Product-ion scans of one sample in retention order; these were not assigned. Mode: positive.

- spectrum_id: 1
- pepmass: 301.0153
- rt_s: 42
  peak_mz Abundance
   80.050         5
  108.069        11
  119.057         6
  128.048         5
  141.054         5
  143.063         4
  144.064         4
  146.073         5
  146.941         3
  153.930         6
  185.077        17
  185.103         6
  186.067         4
  186.089        15
  204.029        10
  205.034         3
  221.057       100
  222.059         5
  223.056        36
  225.981         6
  227.055         5
  230.060         4
  241.248         7
  245.924         6
  258.859         5
  261.039         4
  276.047         7
  299.015         4
//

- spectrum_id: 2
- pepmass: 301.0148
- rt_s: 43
  peak_mz Abundance
  107.060         6
  108.070        21
  129.059         8
  130.889         4
  158.072         4
  160.083         6
  184.074        11
  185.062         4
  185.080         9
  186.089        28
  187.085         4
  192.046         5
  201.856         5
  204.041         4
  206.029         4
  214.993         4
  221.061       100
  222.062        27
  223.042         7
  223.069        12
  224.025         4
  256.027         6
  263.062         5
  266.077         5
  269.138         5
  272.079         4
  277.113         4
  301.016         8
//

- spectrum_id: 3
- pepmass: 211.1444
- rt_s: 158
  peak_mz Abundance
   84.961        10
   86.096        28
   98.060        21
   99.095         7
  118.997         9
  126.061         7
  138.135        24
  140.136         7
  143.997         5
  146.988         8
  151.011         9
  154.074        20
  166.131        18
  183.144        12
  192.116         7
  211.141       100
//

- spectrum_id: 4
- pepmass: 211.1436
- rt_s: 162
  peak_mz Abundance
   84.958        11
   86.098        24
  114.088         9
  136.095         7
  138.126        15
  147.940        10
  153.065        11
  154.075         6
  168.032         4
  168.929         9
  171.991        10
  183.143        11
  185.098         7
  195.082         5
  199.104         9
  211.141       100
//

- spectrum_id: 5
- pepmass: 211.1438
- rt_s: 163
  peak_mz Abundance
   86.095        10
   98.059         5
  112.993         5
  114.089         9
  127.089         6
  131.931         9
  137.097         5
  138.130         6
  143.996         6
  147.121         5
  153.067         5
  154.074         6
  168.958         5
  183.151        12
  211.146       100
//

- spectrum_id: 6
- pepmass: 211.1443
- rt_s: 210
  peak_mz Abundance
   87.103        11
  111.013        13
  114.085         9
  115.088         9
  140.073         9
  143.991         9
  154.071         9
  186.926        10
  188.022         9
  211.141       100
//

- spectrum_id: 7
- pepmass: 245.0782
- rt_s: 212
  peak_mz Abundance
  105.040         3
  120.081         3
  126.016         5
  151.995         3
  155.007         4
  170.996         2
  182.876         3
  184.040         6
  203.024         4
  217.128         3
  223.088         5
  226.011         5
  229.008         3
  245.077       100
//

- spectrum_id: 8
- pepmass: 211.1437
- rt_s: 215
  peak_mz Abundance
   84.963        13
   86.097        12
  114.057         8
  125.984        11
  129.999         5
  131.943         7
  138.128         6
  154.041         6
  155.158         5
  166.119         6
  167.014         5
  167.154         5
  168.035         6
  176.966         4
  182.163         8
  183.148         4
  211.147       100
//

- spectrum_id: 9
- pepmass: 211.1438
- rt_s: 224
  peak_mz Abundance
   86.093        10
   97.986         4
   98.060         3
  111.046         4
  114.090         4
  125.985         4
  149.940         2
  150.093         4
  154.073         8
  155.151         6
  156.952         2
  165.042         3
  166.101         4
  168.143         4
  168.956         2
  171.123         3
  176.011         3
  179.004         5
  184.159         4
  184.963         5
  189.029         4
  194.097         2
  211.145       100
//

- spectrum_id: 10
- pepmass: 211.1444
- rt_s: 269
  peak_mz Abundance
   86.093        35
   98.059        29
  124.992        10
  127.089         9
  144.983        10
  149.061        10
  154.052         5
  154.075        22
  170.912         7
  171.117         8
  183.148        33
  184.146         9
  185.174        12
  188.927         8
  194.107        10
  211.146       100
//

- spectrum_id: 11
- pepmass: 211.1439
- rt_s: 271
  peak_mz Abundance
   86.094        27
  114.089         5
  125.078         4
  137.060         3
  137.079         4
  138.123         7
  139.018         7
  152.933         3
  154.072         7
  155.152         4
  157.946         4
  166.121         4
  167.953         4
  172.022         2
  183.145         9
  188.926         3
  193.112         6
  211.141       100
//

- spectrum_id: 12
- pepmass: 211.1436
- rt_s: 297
  peak_mz Abundance
   86.098         8
   98.058        10
  114.090        21
  125.077        11
  125.980        12
  131.928         9
  158.927         9
  160.073        10
  168.946         7
  185.083         9
  193.195         8
  211.141       100
//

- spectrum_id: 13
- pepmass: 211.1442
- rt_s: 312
  peak_mz Abundance
   83.047        13
   86.092        12
   88.951        16
   98.058         8
  111.009        11
  114.091         9
  126.078         7
  129.930        11
  130.934         8
  138.129         9
  149.939        16
  211.145       100
//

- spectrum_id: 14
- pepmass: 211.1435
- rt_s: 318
  peak_mz Abundance
   86.091        14
   87.097         8
   98.058         6
  124.077         9
  125.986         7
  131.085         8
  138.130         9
  143.081         7
  143.996         7
  147.096         7
  151.078        11
  167.943         6
  183.145        12
  188.973         7
  211.141       100
//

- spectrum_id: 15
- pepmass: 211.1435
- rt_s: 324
  peak_mz Abundance
   80.947        10
   86.095         7
   86.965        11
   87.099         8
   98.051        11
   98.980        12
  125.986         8
  140.141        10
  154.068         8
  170.064        10
  171.090         8
  211.141       100
//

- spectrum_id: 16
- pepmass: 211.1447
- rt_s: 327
  peak_mz Abundance
   83.083        11
   86.096         7
   98.057         6
  113.025         7
  114.092        13
  127.084        11
  138.124         8
  140.139         9
  154.080         7
  155.089         6
  183.151         6
  211.147       100
//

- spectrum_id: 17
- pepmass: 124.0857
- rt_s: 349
  peak_mz Abundance
   84.961         9
  113.963         5
  124.085       100
//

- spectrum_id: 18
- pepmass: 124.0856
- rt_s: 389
  peak_mz Abundance
   83.062        12
   99.947         6
  116.978         8
  124.086       100
//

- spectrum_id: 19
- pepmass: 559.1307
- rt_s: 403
  peak_mz Abundance
  137.095         3
  180.982         4
  207.028         7
  223.064         3
  224.068         5
  225.036         3
  226.042         3
  229.156         3
  265.015         3
  283.053         3
  283.078         4
  299.082         3
  300.059         3
  301.205        13
  316.880         3
  321.074         5
  331.283         3
  356.074         3
  357.057         2
  358.111         4
  373.078         3
  373.105         3
  374.095         5
  430.114         3
  431.094         5
  454.962         3
  505.084         3
  559.130       100
//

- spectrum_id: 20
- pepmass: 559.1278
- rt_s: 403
  peak_mz Abundance
   86.095         8
  149.070        12
  155.084         6
  207.033         9
  209.029         6
  210.009         7
  216.928        15
  221.082        11
  225.040         7
  229.094         6
  250.881         5
  269.007        15
  278.711        13
  301.074         6
  333.713         5
  360.188         5
  372.115         7
  373.113         5
  374.842         5
  388.172         6
  446.334         6
  464.882        10
  496.858         5
  515.393         7
  520.303         6
  555.273         6
  557.284        10
  559.133       100
//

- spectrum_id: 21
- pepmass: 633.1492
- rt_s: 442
  peak_mz Abundance
   75.043         2
  183.007         2
  209.031         2
  223.106         2
  225.060         2
  267.019         2
  278.978         2
  281.053         5
  283.025         3
  283.051         2
  284.816         2
  284.997         2
  297.087         2
  298.085         4
  299.064         2
  301.001         2
  355.070         5
  356.070         5
  357.065         6
  371.109         2
  373.097         5
  374.100         2
  375.083         3
  428.957         3
  447.066         2
  502.224         2
  517.374         2
  633.151       100
//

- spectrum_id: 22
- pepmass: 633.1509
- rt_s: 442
  peak_mz Abundance
  207.037         6
  209.038         2
  223.058         3
  225.054         6
  226.965         2
  230.022         2
  237.005         3
  240.134         2
  257.042         2
  266.026         3
  282.818         2
  283.047         4
  297.081         2
  355.091         3
  356.040         2
  356.079         4
  357.064         7
  371.091         3
  372.074         3
  373.094         6
  431.091         3
  446.060         2
  446.120         2
  462.247         2
  487.962         2
  516.281         2
  567.950         3
  633.150       100
//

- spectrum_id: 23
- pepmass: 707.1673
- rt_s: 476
  peak_mz Abundance
   95.084         2
  110.098         4
  137.053         2
  141.978         3
  207.032         4
  223.060         4
  224.063         4
  225.066         6
  231.063         4
  235.146         2
  249.995         3
  266.018         3
  283.050         3
  285.024         3
  343.014         3
  355.068         4
  356.072         7
  359.060         4
  361.023         2
  371.104         6
  373.113         2
  431.097         5
  447.117         4
  536.241         2
  563.505         9
  564.508         7
  590.963         3
  707.169       100
//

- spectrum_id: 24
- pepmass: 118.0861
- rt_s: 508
  peak_mz Abundance
   94.945         5
  118.084       100
//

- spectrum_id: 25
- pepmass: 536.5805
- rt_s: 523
  peak_mz Abundance
   85.101         2
   88.073         4
  107.965         3
  153.123         3
  239.063         2
  259.780         2
  268.294         2
  270.318         2
  281.295         2
  282.277        16
  283.289         1
  284.295        23
  284.916         2
  285.300         2
  286.302         2
  299.275         2
  299.301         3
  300.304         2
  307.229         2
  315.177         2
  381.835         2
  419.151         2
  457.187         2
  489.132         2
  503.361         4
  503.838         2
  521.746         2
  536.576       100
//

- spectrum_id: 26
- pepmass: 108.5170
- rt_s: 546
  peak_mz Abundance
   78.996        29
   88.007       100
   97.994        92
//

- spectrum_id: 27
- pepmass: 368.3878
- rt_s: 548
  peak_mz Abundance
   88.075         5
  102.086         6
  109.068         4
  116.106         6
  123.090         7
  141.130         7
  172.130         4
  184.889         6
  186.187         4
  218.861         5
  263.157         7
  265.006         4
  283.165         4
  303.106         3
  305.970         4
  354.124         4
  366.376        12
  368.390       100
//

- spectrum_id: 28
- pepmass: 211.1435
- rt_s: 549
  peak_mz Abundance
   86.096        15
   97.100         6
  129.096        11
  138.126         9
  151.067         5
  154.121         4
  158.082         7
  164.112         9
  168.076         5
  169.091         8
  194.063         7
  194.115         4
  211.145       100
//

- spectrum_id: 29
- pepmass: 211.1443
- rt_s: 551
  peak_mz Abundance
   86.095        17
  109.085         5
  123.091        11
  138.100         7
  146.097         4
  151.101         9
  167.118        13
  168.134         8
  170.043         8
  211.145       100
//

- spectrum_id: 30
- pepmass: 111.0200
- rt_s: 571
  peak_mz Abundance
   77.998         6
   78.999        48
   79.996         6
   88.004       100
   89.002        31
   91.991         9
   96.959         3
   97.009        76
   98.007        19
  100.004        10
  101.015        14
  106.016        14
//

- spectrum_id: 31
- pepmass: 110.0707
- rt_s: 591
  peak_mz Abundance
   78.998        43
   83.996        16
   87.005        12
   88.006        32
   97.009         5
   98.003         5
  106.017        23
  110.069       100
//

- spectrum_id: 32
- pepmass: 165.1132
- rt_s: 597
  peak_mz Abundance
   83.057        13
   93.055         5
  109.073         4
  124.086        20
  125.078        10
  134.088         5
  135.109         5
  137.102         6
  148.083        18
  149.105         6
  160.841         3
  165.111       100
//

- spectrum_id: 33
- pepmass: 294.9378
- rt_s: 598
  peak_mz Abundance
   90.976       100
   99.112         4
  111.109        12
  151.063         6
  158.956        14
  166.084        13
  170.190         7
  189.096        16
  213.065         8
  226.952        11
  233.126        10
  237.143        11
  237.217         7
  238.265         7
  248.200        10
  252.102         8
  252.979         6
  254.293         6
  255.277         6
  276.174         6
//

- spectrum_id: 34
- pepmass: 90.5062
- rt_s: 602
  peak_mz Abundance
   77.998        23
   78.998        34
   82.998         6
   83.997         5
   87.004        29
   88.004       100
   89.003        13
//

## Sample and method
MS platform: maXis
Run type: blank
Method: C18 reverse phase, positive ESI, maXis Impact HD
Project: HMP cultures full set
